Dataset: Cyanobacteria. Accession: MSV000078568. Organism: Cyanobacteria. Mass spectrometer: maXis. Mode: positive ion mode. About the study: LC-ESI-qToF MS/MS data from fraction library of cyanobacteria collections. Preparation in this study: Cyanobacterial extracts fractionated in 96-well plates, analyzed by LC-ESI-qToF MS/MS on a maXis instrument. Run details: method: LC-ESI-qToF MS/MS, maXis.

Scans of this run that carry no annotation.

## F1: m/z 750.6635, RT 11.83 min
m/z,abundance
709.721,999
711.721,433
710.725,304
712.725,149
227.058,64
693.680,55
695.687,44
746.967,38
709.803,38
748.907,33
747.899,31
747.955,30
653.623,29
431.126,27
696.696,27
694.683,25
519.578,25
495.807,24
214.229,23
511.056,22
685.772,22
746.906,22
678.917,21
700.853,21
713.720,20
714.736,20
450.139,20
389.041,19

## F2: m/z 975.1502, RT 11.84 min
m/z,abundance
227.059,999
771.223,253
363.100,249
431.120,223
703.203,200
907.253,161
839.248,144
159.036,129
567.163,121
364.107,119
495.803,102
201.052,92
425.520,90
185.203,86
646.643,86
499.143,81
160.047,79
328.081,79
279.251,77
433.125,77
569.170,76
840.247,76
179.964,74
419.062,74
635.177,74
927.049,74
175.211,73
539.486,71

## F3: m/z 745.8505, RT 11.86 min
m/z,abundance
709.722,999
710.723,316
743.836,178
251.282,66
227.057,64
711.716,48
495.823,37
742.861,35
678.920,34
693.680,30
97.115,29
473.120,29
541.153,28
694.711,27
64.038,27
267.237,27
350.409,27
209.138,26
311.371,26
393.400,26
489.594,26
507.518,26
557.151,26
459.500,25
680.936,25
433.328,24
547.694,24
694.997,24

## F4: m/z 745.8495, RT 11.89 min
m/z,abundance
709.724,999
710.725,198
743.844,82
251.279,62
678.930,55
693.685,44
489.589,42
545.681,32
431.119,26
473.135,26
227.061,26
743.763,25
653.643,24
272.331,21
631.724,21
295.090,21
184.982,19
239.064,19
233.292,18
472.482,18
729.103,18
429.414,17
632.051,17
379.084,16
496.667,16
521.487,16
242.728,16
363.104,16

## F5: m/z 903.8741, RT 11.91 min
m/z,abundance
227.060,999
777.886,201
363.100,191
431.121,174
606.584,173
771.232,164
159.041,159
499.137,155
624.585,155
520.492,152
635.183,150
563.536,140
575.560,138
461.456,122
591.546,122
703.200,115
819.954,109
564.538,107
521.499,104
902.139,104
667.132,101
839.242,101
519.500,91
364.098,88
635.599,88
592.548,86
903.861,86
503.500,85

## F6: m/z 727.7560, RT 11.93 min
m/z,abundance
685.767,999
227.061,314
686.772,283
363.101,174
473.490,135
685.867,114
165.006,112
411.265,112
634.792,107
662.109,107
159.055,105
567.171,105
274.078,102
724.790,102
704.784,100
725.390,100
491.122,98
179.208,95
228.061,95
446.450,95
272.289,93
525.066,93
690.807,93
725.927,93
321.017,88
661.126,88
206.971,86
687.774,86

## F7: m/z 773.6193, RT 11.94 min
m/z,abundance
227.061,999
431.126,570
473.301,533
159.038,390
771.985,308
417.211,265
499.140,258
363.099,239
635.187,234
567.162,213
705.960,158
493.286,151
703.202,145
704.954,142
346.327,126
165.874,104
529.396,104
154.076,95
494.816,92
770.905,90
147.190,88
227.015,85
520.493,85
740.841,85
771.871,85
757.905,83
770.704,83
214.259,80

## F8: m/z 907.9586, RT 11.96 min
m/z,abundance
227.060,999
363.100,596
635.184,572
771.226,553
431.124,513
819.955,441
567.161,416
820.955,378
905.008,365
499.139,313
703.202,308
906.002,277
159.040,229
777.882,193
257.228,184
904.856,180
778.892,176
695.809,169
890.066,169
667.761,158
538.505,157
904.010,155
607.609,144
501.505,137
243.044,130
479.568,130
241.218,122
494.801,122

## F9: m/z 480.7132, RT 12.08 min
m/z,abundance
478.762,999
441.501,890
417.358,825
146.185,803
201.047,782
175.022,760
342.765,760
400.754,760
458.124,760

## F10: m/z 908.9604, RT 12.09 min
m/z,abundance
227.058,999
363.101,278
771.225,259
635.190,178
777.888,125
907.015,124
159.040,121
906.018,119
538.525,112
567.160,111
703.206,89
745.219,88
499.147,85
431.123,84
780.912,83
137.086,82
779.900,80
905.001,80
539.512,79
781.915,79
907.127,78
494.798,73
774.366,68
243.045,66
463.559,66
523.840,66
146.183,65
495.820,65

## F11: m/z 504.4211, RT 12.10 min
m/z,abundance
184.974,999
371.346,999
439.356,950
501.576,912
192.189,839
502.586,753
253.000,728
502.748,715
233.010,580
278.322,568
437.361,568
501.781,568
481.086,555
394.673,543
289.330,530
227.069,506
164.110,493
318.329,493
159.032,481
321.007,469
394.064,469
390.021,456
435.408,444
446.076,444
501.502,444
437.431,432

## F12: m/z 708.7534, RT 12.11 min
m/z,abundance
495.502,999
551.590,613
663.771,555
496.507,251
664.779,248
608.678,202
552.592,166
553.595,146
607.681,146
227.059,130
439.415,121
665.774,117
494.794,89
706.809,83
705.795,64
385.333,56
497.504,54
663.640,53
159.042,52
290.244,51
147.185,50
249.273,50
408.741,48
674.725,48
675.314,48
639.800,46
706.464,46
497.657,45

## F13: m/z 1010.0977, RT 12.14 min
m/z,abundance
227.060,999
363.099,681
907.255,453
269.091,411
350.360,369
431.126,333
567.165,317
685.758,317
705.995,297
771.223,291
975.270,286
244.059,276
742.214,276
201.046,265
437.282,265
686.761,265
1008.220,265
527.114,244
529.584,234
741.130,229
349.321,224
615.872,224
685.818,224
244.784,219
401.382,213
406.446,213
686.537,213
725.018,213

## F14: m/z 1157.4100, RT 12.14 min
m/z,abundance
494.803,999
495.807,310
227.061,202
363.103,91
686.767,54
685.761,52
159.039,47
496.816,46
246.241,41
978.200,41
192.230,39
360.400,38
941.646,38
448.136,36
489.102,36
432.183,35
228.061,34
420.698,34
927.771,34
497.512,33
636.174,33
217.032,31
635.216,31
215.159,30
332.996,30
431.115,30
572.700,30
859.187,30

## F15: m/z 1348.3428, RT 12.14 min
m/z,abundance
685.765,999
686.766,444
687.774,164
567.170,40
635.178,40
499.130,36
809.293,33
703.768,33
1014.486,32
686.876,29
653.459,28
644.116,27
683.885,27
1215.264,27
1007.481,27
1072.202,27
228.059,26
1178.426,26
951.689,26
1326.067,26
1112.279,25
1023.725,24
1021.306,23
548.759,23
577.602,23
1239.530,23
688.092,22
763.188,22

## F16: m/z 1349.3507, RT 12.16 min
m/z,abundance
685.763,999
686.768,499
227.058,126
687.774,112
431.122,63
688.774,63
363.100,61
1018.256,35
421.380,34
692.894,32
873.853,32
367.245,31
689.336,31
1009.782,31
1176.371,31
1043.300,31
567.155,29
159.039,29
612.621,29
775.960,29
988.267,28
1048.023,28
1213.302,28
499.135,27
661.897,27
685.135,27
975.270,27
636.727,26

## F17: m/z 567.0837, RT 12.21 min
m/z,abundance
363.014,999
159.000,761
227.005,711
431.020,562
228.013,154
295.011,132
564.760,121
242.979,97
161.864,91
520.677,89
493.430,87
564.491,87
90.998,84
499.092,84
179.873,82
364.020,82
111.113,80
507.700,80
563.720,78
565.560,78
110.882,76
160.004,76
433.012,71
296.007,69
432.024,56

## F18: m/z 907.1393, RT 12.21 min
m/z,abundance
227.005,999
904.782,584
903.778,560
363.016,416
703.038,328
635.029,316
499.020,278
538.386,263
431.018,246
771.039,231
625.420,226
158.999,181
592.408,148
245.158,144
241.237,141
567.027,135
593.411,133
779.705,133
565.376,130
636.038,124
245.199,118
608.392,117
624.411,115
372.261,111
904.932,107
827.735,104
520.368,102
587.700,100

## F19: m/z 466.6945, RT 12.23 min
m/z,abundance
227.061,999
266.085,398
416.076,376
323.064,347
247.084,333
229.063,326
389.127,326
425.318,311
431.126,311
465.006,304
167.085,297
175.182,290
376.977,268

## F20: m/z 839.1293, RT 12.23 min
m/z,abundance
227.059,999
567.159,403
431.120,314
703.206,303
363.100,301
159.039,226
635.179,174
337.090,143
295.078,134
499.141,129
229.064,124
704.196,105
704.950,103
837.038,102
386.802,95
509.550,82
466.552,81
433.220,79
158.196,77
255.145,77
315.843,77
228.061,76
516.243,76
217.026,72
836.952,72
511.587,71
768.083,71
773.205,71

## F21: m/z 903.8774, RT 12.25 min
m/z,abundance
227.058,999
885.979,352
886.982,259
159.037,228
363.099,195
826.934,185
771.222,178
825.925,171
635.175,164
902.022,158
703.205,153
431.117,146
567.168,145
539.520,135
565.510,126
538.515,125
575.539,121
591.558,115
607.547,110
887.991,102
854.934,100
537.496,96
625.560,93
295.074,91
520.499,91
625.603,89
533.508,87
626.569,85

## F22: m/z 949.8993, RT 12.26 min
m/z,abundance
565.553,999
227.059,434
536.523,356
159.039,340
681.622,308
566.551,303
479.476,287
501.467,230
431.120,217
480.479,214
508.522,204
535.524,193
594.561,190
593.560,185
551.529,179
639.579,174
652.589,169
269.750,166
563.543,166
363.099,163
507.514,163
272.227,161
884.243,161
651.591,147
291.317,145
907.995,145
669.788,142
663.774,131

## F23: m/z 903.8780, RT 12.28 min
m/z,abundance
227.059,999
885.974,585
431.122,356
886.983,348
771.223,268
159.038,257
825.920,215
363.102,194
902.005,191
854.941,188
635.177,186
826.934,177
567.157,169
591.547,163
703.199,151
295.078,143
565.515,139
827.924,131
869.975,128
520.512,125
626.579,123
807.909,119
473.467,115
560.523,114
532.495,111
581.555,109
853.944,108
493.490,106

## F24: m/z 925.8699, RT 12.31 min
m/z,abundance
645.591,999
923.010,822
227.060,792
922.006,658
159.043,627
924.013,524
922.446,500
244.060,463
631.548,463
895.964,445
613.534,408
908.001,408
169.922,402
643.572,402
539.498,371
646.615,371
295.079,359
878.073,323
313.385,311
531.132,304
91.023,292
363.101,292
561.616,292
865.942,292
678.626,286
894.975,280
364.127,274
704.054,274

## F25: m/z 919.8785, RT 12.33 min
m/z,abundance
227.059,999
832.953,619
591.540,595
503.482,577
901.982,567
918.027,439
677.622,418
504.489,388
833.951,347
565.521,329
902.983,317
592.548,274
506.514,260
505.494,250
531.493,223
876.994,223
875.991,201
883.951,199
841.937,195
532.493,191
859.979,191
518.478,189
465.465,185
547.497,185
363.098,181
431.120,175
613.532,173
871.941,162

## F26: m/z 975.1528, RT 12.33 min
m/z,abundance
227.059,999
363.100,590
431.118,398
771.231,320
159.042,307
703.210,300
839.239,274
228.065,250
567.158,208
907.285,208
466.759,206
972.018,201
494.808,181
840.265,166
295.083,157
973.026,157
635.179,153
841.255,141
892.613,139
257.896,137
496.815,135
432.128,130
229.080,128
912.252,126
495.812,122
910.403,119
392.471,115
228.900,110

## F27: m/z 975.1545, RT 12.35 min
m/z,abundance
227.060,999
363.099,546
431.116,519
839.238,431
703.197,235
494.801,194
295.078,189
771.219,154
499.144,141
159.039,138
495.810,138
466.757,117
567.149,110
973.018,97
972.135,94
584.168,89
364.115,84
282.784,81
837.481,81
972.034,81
299.870,78
516.130,78
228.055,76
641.132,76
640.749,74
228.103,73
659.613,71
487.566,70

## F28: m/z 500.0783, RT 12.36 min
m/z,abundance
227.059,999
363.104,278
497.814,191
496.818,181
159.040,151
295.080,144
228.065,117
431.116,85
364.110,77
497.555,69
479.735,60
494.791,59
227.133,58
393.335,57
497.304,57
148.113,55
389.042,54
389.280,54
496.200,54
234.231,52
134.107,50
228.094,50
159.064,49
229.081,49
365.119,49
321.010,47
91.021,43
419.416,43

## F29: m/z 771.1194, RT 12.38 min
m/z,abundance
227.060,999
431.119,499
499.144,352
159.040,302
635.174,286
567.159,234
500.153,211
703.203,197
363.098,188
473.290,112
767.952,107
448.122,104
432.122,101
637.182,99
161.043,84
221.020,81
473.336,80
767.907,80
204.060,78
263.259,78
488.497,78
768.933,78
160.037,76
665.797,76
158.850,75
132.159,71
245.238,71
419.485,71

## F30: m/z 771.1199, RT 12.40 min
m/z,abundance
227.060,999
159.036,295
363.101,284
567.161,272
431.121,253
499.142,241
635.178,155
636.190,79
295.086,69
703.224,65
769.006,48
525.263,47
296.087,46
704.953,45
437.135,44
282.038,43
433.141,42
466.479,42
91.023,41
465.487,41
738.833,39
321.017,39
703.184,39
228.068,38
686.766,37
229.062,36
361.946,36
313.103,35

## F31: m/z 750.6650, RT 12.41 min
m/z,abundance
709.723,999
711.720,458
710.724,452
712.717,247
227.060,158
685.758,156
747.885,127
259.032,125
297.267,113
432.971,111
499.135,109
447.112,101
615.371,99
483.233,97
654.644,97
495.812,95
472.460,92
353.065,90
693.148,90
431.113,88
496.670,88
631.733,88
521.729,86
243.043,84
282.032,84
470.546,84
543.181,84
613.230,84

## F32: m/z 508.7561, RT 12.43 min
m/z,abundance
371.338,999
506.826,751
506.514,687
136.173,513
439.374,513
506.768,513
247.291,504
227.055,449
476.667,440
444.435,430
261.325,412
457.049,403
265.924,394
244.059,376
159.162,366
164.831,366
192.202,366
425.224,348
442.386,348
307.048,339
331.117,339
438.372,330
464.727,330
490.912,330
159.039,321
237.021,321
380.460,321
454.414,321

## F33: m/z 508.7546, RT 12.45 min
m/z,abundance
227.062,999
228.853,752
506.498,730
506.808,651
385.113,494
441.361,494
506.776,494
122.151,483
159.036,472
285.943,472
302.319,472
371.336,472
505.403,460
505.752,460
179.092,449
463.544,449
307.034,427
391.364,427
373.138,416
425.380,416
476.736,416
323.397,393
499.162,393
490.037,348

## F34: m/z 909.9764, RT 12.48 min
m/z,abundance
227.059,999
906.006,381
363.104,338
567.160,307
431.120,259
703.211,209
522.499,197
635.178,179
521.494,159
771.224,147
907.004,140
667.771,124
494.794,122
228.068,119
329.310,114
295.079,107
499.145,105
892.071,100
507.609,95
538.548,93
821.978,93
905.683,93
439.247,91
908.007,91
373.357,90
551.652,90
461.447,88
519.485,88

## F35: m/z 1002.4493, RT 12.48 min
m/z,abundance
494.803,999
522.847,735
495.811,453
227.060,382
523.858,316
431.119,175
375.425,170
363.105,141
466.756,125
933.230,115
524.853,109
180.937,89
295.073,85
496.802,85
839.233,85
273.033,82
747.220,82
448.122,80
460.190,80
558.136,80
863.180,80
1000.147,80
219.036,76
364.104,76
743.970,76
626.157,75
657.509,75
936.264,75

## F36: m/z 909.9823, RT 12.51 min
m/z,abundance
227.060,999
363.101,320
431.122,264
771.218,262
906.018,248
907.009,246
159.040,197
567.163,191
462.462,182
635.178,173
695.807,154
703.217,134
667.764,130
522.498,118
548.547,99
888.975,98
907.994,96
805.727,83
463.470,82
154.167,80
403.433,80
668.764,79
461.439,77
221.203,76
295.085,76
197.170,74
873.243,74
355.072,73
